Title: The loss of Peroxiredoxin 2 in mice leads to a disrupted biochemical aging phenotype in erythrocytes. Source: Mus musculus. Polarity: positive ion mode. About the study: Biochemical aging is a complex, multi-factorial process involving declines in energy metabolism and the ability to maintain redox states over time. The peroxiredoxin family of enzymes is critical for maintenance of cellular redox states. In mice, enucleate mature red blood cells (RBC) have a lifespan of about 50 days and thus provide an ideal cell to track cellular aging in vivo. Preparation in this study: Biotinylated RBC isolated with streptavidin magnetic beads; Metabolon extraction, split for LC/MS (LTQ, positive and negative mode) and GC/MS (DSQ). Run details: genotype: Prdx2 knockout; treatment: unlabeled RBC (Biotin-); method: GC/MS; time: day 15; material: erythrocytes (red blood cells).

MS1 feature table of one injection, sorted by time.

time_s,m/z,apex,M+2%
1057,96.3,1.8e5,-
1057,344.1,6.6e4,-
1057,265.0,1.9e5,-
1057,190.2,9.2e4,-
1057,356.2,9.5e4,-
1057,415.1,9.4e4,-
1057,311.0,7.4e4,-
1057,326.1,1.1e5,-
1058,325.2,1.0e5,-
1058,210.3,6.7e4,-
1058,239.1,6.5e4,-
1058,119.0,1.0e5,-
1058,97.1,9.6e4,-
1058,431.1,1.2e5,-
1058,163.0,8.0e4,-
1058,117.1,6.4e4,-
1059,96.8,1.2e5,-
1059,205.2,1.6e5,-
1059,57.2,9.0e4,-
1059,204.1,7.9e4,-
1059,401.3,6.4e4,-
1060,89.1,7.8e4,-
1061,147.9,9.8e4,-
1061,326.1,9.0e4,-
1061,340.1,7.3e4,-
1061,338.9,6.7e4,-
1061,72.2,1.8e5,-
1061,293.3,6.5e4,-
1061,131.2,6.3e4,-
1061,177.1,1.3e5,-
1061,146.2,1.1e5,-
1061,339.8,8.6e4,-
1061,279.8,7.9e4,-
1061,202.6,6.7e4,-
1061,196.9,6.9e4,-
1061,400.1,6.4e4,-
1062,268.1,7.1e4,-
1062,219.2,1.0e5,-
1062,95.3,8.1e4,-
1062,263.9,6.9e4,-
1062,401.0,8.2e4,-
1062,71.9,7.2e4,-
1063,132.7,1.6e5,-
1063,279.3,9.4e4,-
1063,489.1,6.5e4,-
1063,179.1,7.1e4,-
1063,428.7,7.1e4,-
1063,119.0,8.5e4,-
1064,116.9,6.5e4,-
1064,145.2,8.9e4,-
1064,194.1,8.8e4,-
1065,429.1,1.7e5,-
1065,266.1,9.3e4,-
1065,163.0,7.2e4,-
1065,132.4,6.5e4,-
1065,72.4,2.8e5,-
1065,489.1,7.3e4,-
1065,96.8,7.2e4,-
1065,269.1,1.0e5,-
1065,414.7,8.2e4,-
1065,197.1,8.5e4,-
1066,268.0,7.8e4,-
1066,311.3,7.6e4,-
1066,280.3,1.3e5,-
1066,103.0,7.2e4,-
1066,268.3,8.3e4,-
1066,71.8,6.9e4,-
1066,340.0,1.0e5,-
1066,278.6,9.3e4,-
1067,95.6,1.2e5,-
1067,210.1,7.5e4,-
1067,71.1,9.5e4,-
1067,195.1,8.3e4,-
1067,86.4,7.0e4,-
1067,204.1,9.6e4,-
1067,145.9,9.6e4,-
1067,203.1,8.0e4,-
1067,356.3,6.3e4,-
1068,204.6,1.3e5,-
1068,205.3,1.7e5,-
1068,220.5,7.9e4,-
1068,190.4,1.4e5,-
1068,339.3,7.0e4,-
1068,431.1,6.6e4,-
1068,77.0,6.4e4,-
1069,219.2,9.0e4,-
1069,131.1,6.4e4,-
1070,325.1,2.4e5,-
1070,326.2,1.2e5,-
1070,163.1,9.4e4,-
1070,249.2,7.9e4,-
1070,284.0,7.1e4,-
1070,118.8,9.8e4,-
1070,190.4,9.7e4,-
1070,69.2,8.6e4,-
1071,72.2,2.2e5,-
1071,132.3,8.1e4,-
1071,357.1,7.5e4,-
1071,57.2,7.2e4,-
1071,414.7,7.0e4,-
1071,279.8,6.8e4,-
1071,401.1,6.6e4,-
1071,223.1,8.6e4,-
1071,144.9,6.7e4,-
1071,295.3,6.9e4,-
1072,355.4,1.5e5,-
1072,179.1,6.5e4,-
1072,148.9,8.8e4,-
1072,52.0,6.4e4,-
1072,134.2,8.4e4,-
1073,265.8,8.9e4,-
1073,195.1,8.2e4,-
1073,339.9,7.2e4,-
1073,398.7,6.5e4,-
1073,194.1,8.3e4,-
1073,220.7,1.8e5,-
1073,96.8,1.1e5,-
1073,356.1,9.1e4,-
1074,269.2,7.7e4,-
1074,117.0,7.4e4,-
1074,280.0,1.3e5,-
1074,146.2,8.4e4,-
1075,280.6,2.0e5,-
1075,428.6,8.0e4,-
1075,71.3,7.7e4,-
1075,119.2,8.8e4,-
1075,401.0,7.3e4,-
1075,95.3,6.3e4,-
1075,145.9,9.9e4,-
1075,132.4,7.3e4,-
1076,131.0,1.1e5,-
1076,146.7,2.8e5,-
1076,266.2,9.6e4,-
1076,210.0,8.9e4,-
1076,190.1,6.6e4,-
1076,339.0,6.5e4,-
1076,121.1,7.2e4,-
1077,279.3,6.7e4,-
1077,204.2,1.1e5,-
1077,165.1,9.2e4,-
1077,295.1,7.5e4,-
1077,563.3,7.4e4,-
1077,220.4,7.2e4,-
1078,399.0,8.1e4,-
1078,96.7,7.8e4,-
1078,356.2,1.0e5,-
1078,132.6,8.5e4,-
1078,239.0,7.7e4,-
1078,203.2,6.4e4,-
1079,249.1,1.4e5,-
1079,340.1,8.8e4,-
1079,343.6,6.7e4,-
1079,72.3,3.0e5,-
1079,328.0,8.1e4,-
1079,116.8,6.7e4,-
1080,503.3,7.9e4,-
1080,131.6,6.7e4,-
1080,313.3,6.3e4,-
1080,269.2,9.0e4,-
1081,295.1,7.8e4,-
